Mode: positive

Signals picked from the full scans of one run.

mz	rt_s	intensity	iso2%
206.046	165	7.8e1	-
228.052	165	6.8e1	-
182.045	165	5.4e1	-
479.051	165	4.7e1	-
253.060	165	4.6e1	-
210.041	165	3.7e1	-
279.131	166	5.1e1	-
130.009	167	4.5e1	-
170.100	169	4.9e1	-
793.104	169	9.7e1	-
225.074	169	6.3e1	-
283.077	169	5.9e1	-
402.141	169	4.3e1	-
367.121	169	4.2e1	-
186.959	173	5.2e1	-
319.125	174	8.2e1	-
529.223	174	4.3e1	-
695.175	175	6.0e1	-
290.102	175	4.3e1	-
388.076	175	4.3e1	-
308.113	176	1.2e2	-
362.031	176	8.9e1	33
332.073	176	8.7e1	-
441.989	176	8.5e1	-
434.012	179	8.9e1	-
285.995	179	5.8e1	-
405.060	179	4.7e1	-
284.992	179	5.9e1	-
186.957	181	6.7e1	-
130.008	181	4.8e1	-
130.065	182	7.4e1	-
355.099	184	5.1e1	-
313.929	184	4.7e1	-
763.163	184	4.5e1	-
132.048	185	1.1e2	-
536.126	185	7.5e1	-
196.046	185	5.9e1	-
102.013	185	4.6e1	-
555.127	186	4.1e1	-
392.147	188	1.1e2	-
